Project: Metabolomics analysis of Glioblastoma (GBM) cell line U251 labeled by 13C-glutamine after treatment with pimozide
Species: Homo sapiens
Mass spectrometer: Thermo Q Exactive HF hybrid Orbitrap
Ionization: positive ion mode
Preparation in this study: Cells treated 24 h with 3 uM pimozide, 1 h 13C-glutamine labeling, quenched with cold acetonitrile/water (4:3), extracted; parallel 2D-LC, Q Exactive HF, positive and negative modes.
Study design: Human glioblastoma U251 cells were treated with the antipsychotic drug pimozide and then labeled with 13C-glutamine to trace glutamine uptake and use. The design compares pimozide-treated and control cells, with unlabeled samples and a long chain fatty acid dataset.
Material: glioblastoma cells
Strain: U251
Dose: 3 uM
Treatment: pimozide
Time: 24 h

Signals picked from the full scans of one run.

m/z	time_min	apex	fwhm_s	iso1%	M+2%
206.084	5.42	6.7e5	5	-	-
220.081	5.42	1.9e5	13	-	-
192.159	5.42	1.8e5	9	-	-
164.056	5.43	2.4e5	3	-	-
320.096	5.43	3.6e5	3	-	-
298.114	5.44	1.1e6	3	13	-
124.076	5.44	2.7e5	47	-	-
267.107	5.44	2.2e5	2	-	-
199.180	5.44	3.7e5	6	11	-
166.072	5.44	1.4e6	3	-	-
262.164	5.44	6.1e5	10	-	-
160.133	5.45	8.0e5	23	-	-
314.091	5.45	1.8e5	2	-	-
174.132	5.47	3.2e5	4	-	-
267.145	5.48	1.4e6	4	14	-
247.166	5.51	2.5e5	16	-	-
88.112	5.51	6.4e5	22	-	-
137.059	5.55	6.0e5	3	-	-
306.119	5.57	2.2e5	3	-	-
332.561	5.57	1.4e6	21	27	-
150.038	5.57	3.4e5	6	-	-
131.016	5.57	2.1e5	6	-	-
664.114	5.58	1.1e6	25	-	-
100.112	5.58	4.5e5	4	-	-
287.089	5.58	2.9e5	29	-	-
102.037	5.58	2.0e5	6	-	-
246.123	5.58	6.6e5	3	-	-
149.046	5.58	3.9e5	6	-	-
665.117	5.60	3.1e5	21	-	-
144.080	5.61	1.1e6	3	-	-
161.107	5.62	3.3e5	3	20	-
133.076	5.64	6.1e5	2	12	-
369.187	5.64	1.8e5	38	-	-
191.084	5.67	1.1e6	4	-	-
160.042	5.67	1.8e5	7	-	-
152.093	5.68	3.5e5	30	-	-
311.146	5.68	2.6e5	29	18	-
316.113	5.69	7.7e5	3	-	-
271.115	5.69	7.4e5	29	-	-
285.130	5.69	4.2e5	29	-	-
267.120	5.69	2.4e5	29	-	-
255.120	5.69	2.4e5	29	-	-
313.162	5.69	2.1e5	39	-	-
283.115	5.69	3.2e5	29	-	-
269.135	5.69	2.9e5	29	-	-
259.103	5.70	2.6e5	2	-	-
197.053	5.70	2.3e5	7	-	-
120.102	5.70	2.5e5	40	-	-
343.172	5.70	2.2e5	31	-	-
297.130	5.70	1.8e5	29	-	-
148.060	5.71	4.6e5	7	-	-
327.141	5.71	3.0e5	25	-	-
359.167	5.71	2.4e5	30	-	-
60.056	5.72	1.9e5	42	-	-
130.050	5.72	8.8e5	5	7	-
172.060	5.72	1.9e5	5	-	-
199.180	5.73	5.2e5	3	10	-
228.026	5.73	3.7e5	4	-	-
138.049	5.73	3.3e5	3	-	-
270.091	5.73	3.1e5	3	28	-
171.149	5.74	4.3e5	72	11	-
190.071	5.74	1.2e6	4	10	-
146.980	5.74	2.3e5	31	-	-
298.115	5.74	1.9e5	3	-	-
415.193	5.74	1.9e5	30	-	-
139.050	5.74	2.0e5	14	-	-
248.149	5.75	7.6e5	6	-	-
357.151	5.75	2.9e5	30	-	-
210.110	5.76	1.8e5	30	-	-
419.192	5.76	1.9e5	26	-	-
459.222	5.76	1.8e5	31	-	-
385.183	5.76	3.0e5	38	-	-
341.156	5.76	2.9e5	29	-	-
329.156	5.76	6.4e5	38	-	-
345.151	5.76	5.8e5	29	-	-
144.982	5.76	4.7e5	59	-	-
403.194	5.76	3.2e5	30	-	-
345.129	5.76	2.1e5	27	-	-
299.089	5.76	1.9e5	26	-	-
211.068	5.77	1.4e6	5	-	-
222.112	5.77	3.9e5	44	-	-
217.118	5.77	2.8e5	3	-	-
361.125	5.77	2.6e5	25	-	-
74.096	5.79	5.4e5	72	-	-
227.042	5.79	2.8e5	4	-	-
160.116	5.79	2.0e5	4	-	-
218.128	5.80	6.2e5	3	-	-
544.273	5.80	2.6e5	2	-	-
489.252	5.80	2.0e5	3	-	-
354.164	5.80	2.7e5	3	-	-
152.056	5.80	1.1e6	3	-	-
160.108	5.80	9.0e5	4	-	-
189.087	5.80	7.9e5	5	-	-
105.070	5.80	2.5e5	2	-	-
121.064	5.80	2.4e5	1	-	-
331.164	5.81	4.2e5	2	-	-
184.073	5.81	3.7e5	4	-	-
132.052	5.81	3.6e5	2	-	-
210.050	5.81	1.3e6	2	6	-
290.085	5.81	6.4e5	2	-	-
